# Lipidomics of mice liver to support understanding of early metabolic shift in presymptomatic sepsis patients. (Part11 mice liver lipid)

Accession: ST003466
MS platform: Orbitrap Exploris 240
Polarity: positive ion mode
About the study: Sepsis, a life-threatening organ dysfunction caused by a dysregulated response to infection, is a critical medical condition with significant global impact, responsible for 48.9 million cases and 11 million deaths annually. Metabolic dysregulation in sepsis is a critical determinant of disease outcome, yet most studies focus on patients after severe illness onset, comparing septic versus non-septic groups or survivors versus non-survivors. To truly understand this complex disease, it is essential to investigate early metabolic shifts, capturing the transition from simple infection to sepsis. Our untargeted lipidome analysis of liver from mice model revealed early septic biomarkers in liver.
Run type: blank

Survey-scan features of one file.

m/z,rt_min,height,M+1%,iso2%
379.917,17.69,4.7e4,-,-
212.143,17.70,5.2e4,-,-
624.848,17.71,5.6e4,-,-
672.527,17.71,5.0e4,-,-
466.374,17.71,4.8e4,-,-
748.054,17.71,4.7e4,-,-
791.589,17.72,8.6e4,-,-
702.215,17.72,6.7e4,-,-
631.393,17.72,6.2e4,-,-
953.581,17.72,5.6e4,-,-
775.690,17.72,5.5e4,-,-
568.348,17.72,4.9e4,-,-
394.353,17.73,1.3e5,-,-
956.708,17.73,7.2e4,-,-
760.057,17.73,6.7e4,-,-
734.529,17.73,6.5e4,-,-
832.608,17.73,6.5e4,-,-
1008.729,17.73,6.3e4,-,-
865.529,17.73,5.6e4,-,-
922.681,17.73,4.9e4,-,-
950.910,17.74,1.2e5,64,-
710.520,17.74,7.1e4,-,-
933.693,17.74,6.7e4,-,-
838.615,17.74,6.3e4,-,-
792.572,17.74,6.2e4,-,-
765.060,17.74,6.0e4,-,-
513.322,17.74,5.8e4,-,-
595.372,17.74,5.3e4,-,-
372.184,17.74,4.9e4,-,-
840.625,17.75,7.8e4,-,-
784.575,17.75,7.6e4,-,-
1006.975,17.75,7.0e4,77,-
1063.785,17.75,6.7e4,-,-
955.867,17.75,5.4e4,-,-
469.296,17.75,4.7e4,-,-
818.592,17.76,9.0e4,-,-
735.539,17.76,8.2e4,-,-
520.395,17.76,5.4e4,-,-
732.446,17.76,5.3e4,-,-
299.062,17.76,5.0e4,-,-
